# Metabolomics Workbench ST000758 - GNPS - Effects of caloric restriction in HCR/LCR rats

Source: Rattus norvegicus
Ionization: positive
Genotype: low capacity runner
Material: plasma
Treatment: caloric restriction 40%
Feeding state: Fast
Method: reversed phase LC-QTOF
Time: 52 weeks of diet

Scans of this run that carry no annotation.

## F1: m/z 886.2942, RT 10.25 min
{575.496 6%; 580.825 4%; 581.831 52%; 582.836 5%; 599.496 6%; 601.513 2%; 613.888 29%; 614.886 2%; 867.838 3%; 886.289 100%}

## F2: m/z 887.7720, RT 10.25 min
{59.064 4%; 369.337 1%; 565.513 1%; 581.832 6%; 582.834 12%; 583.838 2%; 613.888 2%; 614.889 6%; 786.611 3%; 887.774 100%}

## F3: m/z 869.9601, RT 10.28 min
{369.354 11%; 478.398 8%; 479.406 12%; 565.802 8%; 575.494 8%; 596.472 13%; 597.503 7%; 782.555 100%; 782.590 41%; 811.637 10%}

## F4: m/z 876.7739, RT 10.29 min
{575.500 2%; 576.499 5%; 577.506 9%; 578.512 11%; 579.519 10%; 601.513 6%; 602.511 10%; 603.512 6%; 859.755 10%; 876.777 100%}

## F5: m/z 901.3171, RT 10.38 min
{577.516 8%; 578.518 16%; 579.523 17%; 596.853 38%; 597.860 21%; 601.512 9%; 612.879 23%; 613.887 10%; 627.523 8%; 901.310 100%}

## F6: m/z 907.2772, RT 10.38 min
{102.128 6%; 262.250 1%; 577.503 1%; 596.859 2%; 604.841 2%; 608.846 2%; 626.584 1%; 650.652 2%; 871.881 1%; 907.274 100%}

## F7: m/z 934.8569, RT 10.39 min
{102.129 9%; 262.254 6%; 264.268 8%; 612.603 7%; 614.616 5%; 630.614 93%; 632.628 51%; 916.843 5%; 934.853 100%}

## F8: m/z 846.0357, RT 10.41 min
{184.067 4%; 523.467 7%; 523.481 5%; 549.484 62%; 551.484 14%; 551.509 3%; 577.511 9%; 577.527 8%; 758.567 100%}

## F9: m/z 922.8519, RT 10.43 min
{264.268 12%; 577.514 9%; 600.602 8%; 615.896 5%; 616.897 7%; 617.903 5%; 618.614 100%; 904.839 3%; 922.846 23%}

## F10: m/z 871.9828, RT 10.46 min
{184.073 47%; 369.345 56%; 537.500 41%; 575.494 28%; 575.511 21%; 577.492 42%; 577.506 14%; 599.518 100%; 784.588 82%; 797.827 49%}

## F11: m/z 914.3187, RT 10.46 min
{608.857 7%; 609.864 57%; 610.870 63%; 611.876 52%; 612.882 32%; 613.888 15%; 614.887 2%; 911.384 2%; 914.320 100%}

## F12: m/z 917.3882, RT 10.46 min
{610.896 5%; 611.878 28%; 612.882 100%; 613.889 76%; 614.896 20%; 914.392 6%}

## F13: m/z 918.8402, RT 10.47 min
{612.883 17%; 613.888 100%; 614.893 38%; 615.895 3%}

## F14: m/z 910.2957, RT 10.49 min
{604.831 1%; 605.837 17%; 606.843 21%; 607.848 20%; 608.857 15%; 609.862 14%; 610.866 12%; 611.876 7%; 612.883 4%; 910.299 100%}

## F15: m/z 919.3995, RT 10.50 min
{612.884 11%; 613.887 75%; 614.890 100%; 615.898 16%; 916.390 4%}

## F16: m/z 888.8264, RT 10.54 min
{561.485 11%; 575.500 21%; 587.502 4%; 589.517 100%; 591.532 90%; 601.517 76%; 603.533 28%; 615.531 25%; 629.548 9%; 871.771 16%}

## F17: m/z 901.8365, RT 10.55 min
{577.515 36%; 578.519 61%; 599.497 21%; 600.504 39%; 601.517 53%; 602.520 100%; 603.533 45%; 604.535 91%; 628.535 44%; 884.771 57%}

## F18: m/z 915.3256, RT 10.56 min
{601.521 1%; 609.864 3%; 610.870 29%; 611.877 34%; 612.881 20%; 613.889 7%; 615.534 1%; 617.541 3%; 618.550 1%; 915.332 100%}

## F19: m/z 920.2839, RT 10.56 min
{612.877 4%; 613.889 26%; 614.893 77%; 615.896 100%; 616.902 6%; 903.349 11%; 920.276 29%}

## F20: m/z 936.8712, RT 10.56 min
{264.268 12%; 614.618 8%; 632.630 100%; 936.869 24%}

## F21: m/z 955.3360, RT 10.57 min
{264.269 36%; 604.534 31%; 627.522 28%; 632.628 95%; 633.631 84%; 655.560 63%; 937.801 42%; 937.867 32%; 938.757 44%; 955.345 100%}

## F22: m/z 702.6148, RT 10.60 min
{147.117 4%; 161.132 4%; 203.180 5%; 233.228 4%; 255.210 7%; 369.353 39%; 381.350 78%; 383.367 100%; 685.576 6%; 702.610 78%}

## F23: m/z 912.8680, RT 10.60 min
{264.268 11%; 614.622 6%; 630.611 5%; 632.629 100%; 894.850 4%; 912.863 34%}

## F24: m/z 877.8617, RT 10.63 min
{575.500 6%; 576.504 12%; 577.515 73%; 578.518 100%; 579.530 5%; 580.533 10%; 603.532 49%; 604.534 83%; 860.772 9%; 874.966 5%}

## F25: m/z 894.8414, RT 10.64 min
{88.113 15%; 564.488 6%; 577.367 13%; 829.645 9%; 829.672 6%; 859.693 20%; 859.727 22%; 877.692 5%; 877.723 8%; 894.834 100%}

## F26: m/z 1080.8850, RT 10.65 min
{149.023 10%; 279.159 5%; 369.351 14%; 391.283 100%; 408.309 5%; 690.612 15%}

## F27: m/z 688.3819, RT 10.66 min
{135.121 4%; 149.130 6%; 367.349 7%; 369.353 100%; 369.379 4%; 370.356 8%; 671.637 9%}

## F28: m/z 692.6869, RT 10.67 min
{369.351 44%; 370.354 100%; 371.358 65%}

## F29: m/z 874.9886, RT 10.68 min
{264.269 5%; 369.353 7%; 575.502 100%; 577.518 79%; 601.513 93%; 618.611 9%; 787.593 27%; 839.744 7%; 857.734 5%; 857.779 8%}

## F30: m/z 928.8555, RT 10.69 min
{599.498 4%; 601.514 92%; 603.528 11%; 627.529 5%; 629.545 100%; 631.561 86%; 655.559 3%; 893.787 3%; 911.797 28%}

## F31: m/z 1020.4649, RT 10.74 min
{88.114 11%; 89.118 2%; 369.345 7%; 369.366 3%; 370.349 15%; 371.358 6%; 371.372 2%; 960.731 3%; 1003.745 3%; 1020.478 100%}

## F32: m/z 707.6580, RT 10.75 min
{59.063 12%; 369.348 12%; 370.358 10%; 383.357 20%; 383.377 11%; 384.367 100%; 385.374 83%; 386.375 55%; 690.720 5%; 690.747 5%}

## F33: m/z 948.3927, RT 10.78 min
{88.113 64%; 603.526 20%; 612.895 9%; 613.899 10%; 643.923 33%; 644.922 20%; 644.950 13%; 829.670 10%; 829.696 21%; 948.393 100%}

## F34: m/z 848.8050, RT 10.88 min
{547.494 10%; 549.520 20%; 551.537 100%; 561.523 11%; 575.495 11%; 575.533 61%; 589.517 6%; 589.556 8%; 761.576 6%; 848.796 90%}

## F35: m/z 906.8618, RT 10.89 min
{577.512 33%; 578.519 21%; 603.529 18%; 604.535 54%; 605.537 93%; 606.549 62%; 607.556 100%; 609.569 18%; 632.567 20%; 633.568 47%}

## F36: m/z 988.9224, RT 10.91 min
{88.114 9%; 102.129 12%; 139.052 4%; 579.531 6%; 872.777 3%; 925.521 3%; 953.982 4%; 970.948 4%; 971.726 26%; 988.917 100%}

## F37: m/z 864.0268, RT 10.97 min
{561.521 19%; 562.523 37%; 563.537 59%; 564.538 100%; 565.554 38%; 566.555 84%; 589.551 22%; 590.558 42%; 604.535 20%; 846.798 29%}

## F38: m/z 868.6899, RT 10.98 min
{579.531 31%; 580.535 95%; 581.538 100%}

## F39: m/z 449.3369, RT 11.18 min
{59.063 100%; 102.128 12%; 449.336 75%}

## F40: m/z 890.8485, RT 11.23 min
{563.540 21%; 589.549 31%; 591.564 82%; 593.582 43%; 603.532 9%; 605.558 5%; 617.581 27%; 619.594 5%; 873.822 15%; 890.844 100%}

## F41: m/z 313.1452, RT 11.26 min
{91.055 76%; 121.029 6%; 149.022 100%; 158.016 4%; 205.087 53%; 210.930 7%; 239.073 4%; 277.212 10%; 295.224 16%; 296.193 8%}

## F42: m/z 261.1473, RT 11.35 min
{88.112 8%; 98.977 100%; 140.005 26%; 141.038 5%; 159.038 45%; 177.002 18%; 201.053 38%; 219.042 13%; 242.953 28%}

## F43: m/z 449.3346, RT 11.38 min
{59.063 100%; 102.133 7%; 149.022 5%}

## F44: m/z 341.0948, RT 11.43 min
{59.067 1%; 102.131 10%; 160.992 10%; 229.055 4%; 281.033 7%; 281.058 9%; 323.229 2%; 341.091 100%}

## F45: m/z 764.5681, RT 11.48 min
{88.114 1%; 102.128 10%; 184.074 3%; 369.350 1%; 493.435 1%; 579.525 14%; 616.173 4%; 617.179 20%; 747.800 2%; 764.571 100%}

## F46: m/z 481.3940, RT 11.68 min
{88.113 81%; 89.116 50%; 256.997 23%; 275.019 24%; 282.049 17%; 362.902 8%; 420.969 51%; 464.130 26%; 464.380 13%; 481.401 100%}

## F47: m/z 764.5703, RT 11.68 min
{102.127 10%; 184.072 2%; 370.346 1%; 579.531 21%; 616.170 3%; 617.178 22%; 764.571 100%}

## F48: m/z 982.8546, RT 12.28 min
{165.089 4%; 369.350 69%; 430.378 4%; 431.386 37%; 535.447 10%; 597.487 3%; 965.728 18%; 965.825 44%; 982.852 100%}

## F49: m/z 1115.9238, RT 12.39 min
{452.359 3%; 615.470 19%; 685.545 8%; 686.558 2%; 687.561 2%; 963.805 15%; 1044.845 5%; 1098.964 1%; 1115.925 100%}

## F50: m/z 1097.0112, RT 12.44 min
{369.347 2%; 601.515 8%; 685.610 2%; 713.640 2%; 769.702 1%; 797.731 10%; 799.749 11%; 1061.913 1%; 1079.981 3%; 1097.009 100%}

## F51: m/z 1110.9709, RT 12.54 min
{369.351 34%; 429.371 16%; 663.568 6%; 1075.937 7%; 1093.946 82%; 1110.974 100%}

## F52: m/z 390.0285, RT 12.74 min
{88.113 44%; 102.129 23%; 149.047 22%; 181.016 28%; 263.245 29%; 349.057 36%; 355.063 37%; 355.248 26%; 355.283 82%; 373.307 100%}

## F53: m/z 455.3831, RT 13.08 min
{88.113 5%; 102.129 6%; 413.264 11%; 414.269 100%; 438.347 3%; 455.385 25%}

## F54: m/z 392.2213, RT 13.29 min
{71.087 3%; 149.023 100%; 150.026 50%; 167.033 14%; 168.037 7%; 279.158 4%; 280.162 8%}

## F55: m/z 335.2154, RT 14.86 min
{88.113 4%; 98.977 3%; 149.023 76%; 205.086 4%; 214.994 3%; 215.032 3%; 223.100 6%; 256.961 13%; 274.976 9%; 335.218 100%}

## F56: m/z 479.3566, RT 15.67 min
{88.113 100%; 89.116 24%}

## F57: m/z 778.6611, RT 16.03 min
{221.045 13%; 237.041 8%; 473.326 15%; 491.336 19%; 617.174 7%; 725.602 4%; 731.577 5%; 743.615 100%; 761.623 26%; 778.656 96%}

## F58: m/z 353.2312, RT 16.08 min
{128.952 1%; 221.043 1%; 232.922 2%; 262.088 1%; 292.869 1%; 293.065 2%; 336.215 1%; 336.257 1%; 336.310 2%; 353.228 100%}

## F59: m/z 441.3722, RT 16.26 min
{59.063 7%; 88.113 43%; 276.947 6%; 321.213 8%; 339.223 5%; 364.196 12%; 380.954 16%; 383.316 8%; 424.244 5%; 441.368 100%}

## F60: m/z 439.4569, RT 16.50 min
{88.113 100%; 102.129 12%; 214.952 12%; 256.966 6%; 274.978 10%; 319.202 9%; 352.357 17%; 379.218 8%; 422.351 26%; 439.456 51%}
